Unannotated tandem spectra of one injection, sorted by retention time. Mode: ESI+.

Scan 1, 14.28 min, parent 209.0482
strong (>30%): 209.0473
medium (5-30%): 207.0329 203.9385 193.0177 192.9813 191.1067 186.0078 167.0550 162.9897 132.9731 117.9598 115.0656 112.0512 111.0665 109.1012 107.0857 97.0650 95.0861 93.0702 93.0367 91.0584 83.0860 81.0703 79.0548 73.0478 71.0500 67.0548 57.0704 55.0549

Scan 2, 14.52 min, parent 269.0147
strong (>30%): 254.9603 220.9929 107.9470 104.0135 91.0581 89.9524

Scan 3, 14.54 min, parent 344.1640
strong (>30%): 239.0949 91.0578
medium (5-30%): 221.0848 73.0474
weak (<5%): 286.0092 229.2347 228.8987

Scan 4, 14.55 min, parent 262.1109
strong (>30%): 239.0948 91.0578 73.0475
medium (5-30%): 224.1800 221.0844
weak (<5%): 84.9458 83.8954 76.8724

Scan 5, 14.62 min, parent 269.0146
strong (>30%): 266.9994 224.1874 98.0970 91.0577 73.0471

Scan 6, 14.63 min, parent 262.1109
strong (>30%): 239.0949 91.0578 73.0474
medium (5-30%): 221.0845 218.9143
weak (<5%): 239.0541 214.9086 163.1099 100.0534 66.0627

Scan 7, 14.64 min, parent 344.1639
strong (>30%): 239.0950 91.0578
medium (5-30%): 221.0848 73.0474
weak (<5%): 264.3287

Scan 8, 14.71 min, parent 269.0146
strong (>30%): 219.1122 91.0580 73.0476
medium (5-30%): 266.9992 135.1592 119.8681 89.1184 71.0382 69.0703

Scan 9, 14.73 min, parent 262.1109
strong (>30%): 239.0950 91.0579 73.0474
medium (5-30%): 221.0843 218.8993
weak (<5%): 223.0645

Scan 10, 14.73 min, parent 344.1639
strong (>30%): 239.0950 91.0578
medium (5-30%): 221.0840 73.0475
weak (<5%): 220.8976 206.8475

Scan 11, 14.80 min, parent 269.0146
strong (>30%): 266.9968 223.2752 113.8405 91.0575 71.9943

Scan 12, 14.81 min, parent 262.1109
strong (>30%): 239.0950 91.0578 73.0474
medium (5-30%): 221.0842
weak (<5%): 223.1151 223.0641

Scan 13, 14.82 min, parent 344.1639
strong (>30%): 239.0949 91.0579
medium (5-30%): 221.0840 73.0474
weak (<5%): 144.9415 102.8839

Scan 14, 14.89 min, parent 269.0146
strong (>30%): 266.9969 260.0753 260.0432 254.9588 211.8964 169.8403 164.9598 91.0573 73.0473

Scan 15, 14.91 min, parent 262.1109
strong (>30%): 239.0949 91.0578 73.0474
medium (5-30%): 221.0838
weak (<5%): 174.0924 107.8584 86.9238

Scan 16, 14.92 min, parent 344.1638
strong (>30%): 239.0950 91.0579 73.0473
medium (5-30%): 221.0851
weak (<5%): 239.1181 139.8961

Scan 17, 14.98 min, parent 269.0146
strong (>30%): 266.9998 249.9950 235.8232 173.1009 118.8983 91.0578 73.0474

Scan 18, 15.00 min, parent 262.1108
strong (>30%): 239.0950 91.0579 73.0475
medium (5-30%): 221.0845
weak (<5%): 187.1577 148.8513

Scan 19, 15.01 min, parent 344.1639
strong (>30%): 239.0949 91.0578
medium (5-30%): 239.1215 221.0843 73.0473
weak (<5%): 170.0428 105.0021 65.0440 52.9202

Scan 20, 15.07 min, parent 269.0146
strong (>30%): 266.9995 91.0579 73.0475

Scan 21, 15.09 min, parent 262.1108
strong (>30%): 239.0948 91.0578 73.0474
medium (5-30%): 221.0844
weak (<5%): 223.0628 104.0499 93.0370

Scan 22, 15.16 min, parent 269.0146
strong (>30%): 206.1413 171.0989 91.0575 89.9167 73.0471

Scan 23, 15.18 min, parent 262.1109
strong (>30%): 239.0949 91.0578 73.0474
medium (5-30%): 221.0843 219.1042
weak (<5%): 239.0727

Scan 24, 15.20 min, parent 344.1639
strong (>30%): 239.0949 91.0579 73.0474
medium (5-30%): 224.1785 221.0852
weak (<5%): 337.9816 286.0097

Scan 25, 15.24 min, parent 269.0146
strong (>30%): 263.5267 223.6320 149.5092 91.0567 73.0471 53.4230 51.8104

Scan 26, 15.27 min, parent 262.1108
strong (>30%): 239.0949 91.0578 73.0473
medium (5-30%): 221.0847
weak (<5%): 239.1165 223.2677 141.0017 88.0830

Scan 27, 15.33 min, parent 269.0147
strong (>30%): 266.9970 93.0541 91.0574 73.0469

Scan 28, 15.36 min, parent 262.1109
strong (>30%): 239.0950 91.0578 73.0474
medium (5-30%): 221.0845 219.1009
weak (<5%): 219.1265 94.9569 72.8983

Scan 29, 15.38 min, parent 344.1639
strong (>30%): 239.0950 91.0578 73.0475
medium (5-30%): 221.0843
weak (<5%): 294.8011 286.0118 239.1186 206.8751 185.1126 93.0450 57.0111

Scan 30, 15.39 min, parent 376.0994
strong (>30%): 285.0105 271.0306 269.0144
medium (5-30%): 351.0640 287.0253 224.1726 197.9090 123.0381
weak (<5%): 65.9539

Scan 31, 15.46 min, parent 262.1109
strong (>30%): 239.0950 91.0578 73.0474
medium (5-30%): 221.0848 217.7861
weak (<5%): 106.0102 95.0499 51.0247

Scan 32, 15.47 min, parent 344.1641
strong (>30%): 239.0949 91.0579
medium (5-30%): 221.0843 73.0474
weak (<5%): 224.1720 182.9028 107.9727

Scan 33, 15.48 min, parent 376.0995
strong (>30%): 285.0099 269.0141
medium (5-30%): 271.0295 224.1804
weak (<5%): 268.9814

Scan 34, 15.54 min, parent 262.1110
strong (>30%): 239.0950 91.0579 73.0474
medium (5-30%): 221.0845
weak (<5%): 219.1213 173.9998 162.0027 156.9042 140.9994 66.9544

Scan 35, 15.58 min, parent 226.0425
strong (>30%): 226.0434
medium (5-30%): 218.7433 172.9103 153.8290 131.1399 123.1552 57.0706

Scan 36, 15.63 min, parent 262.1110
strong (>30%): 239.0950 91.0579 73.0474
medium (5-30%): 221.0840
weak (<5%): 239.1167 223.2541 223.0633

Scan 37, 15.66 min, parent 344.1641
strong (>30%): 239.0949 91.0578
medium (5-30%): 339.3243 224.1797 221.0846 188.2338 73.0474
weak (<5%): 52.9791

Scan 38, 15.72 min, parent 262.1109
strong (>30%): 239.0950 91.0578 73.0474
medium (5-30%): 221.0846
weak (<5%): 223.2653 84.9279 59.9325

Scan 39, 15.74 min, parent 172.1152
strong (>30%): 172.1151 91.0578
medium (5-30%): 113.0660 73.0474
weak (<5%): 168.0512 157.0792 131.0697 130.9888 130.0679 116.0528 114.0736 112.0579 98.0423 93.0370 92.0572 90.0747 89.0716 84.0897 75.0266 72.0451

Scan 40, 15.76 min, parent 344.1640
strong (>30%): 239.0950 91.0577
medium (5-30%): 224.1699 221.0845 192.2479 164.2081 94.0093 73.0474
weak (<5%): 160.8179

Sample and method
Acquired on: Q Exactive HF
Preparation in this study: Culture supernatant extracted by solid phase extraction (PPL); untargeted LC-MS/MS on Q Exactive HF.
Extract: solid phase extraction (PPL)
Material: culture supernatant
Study: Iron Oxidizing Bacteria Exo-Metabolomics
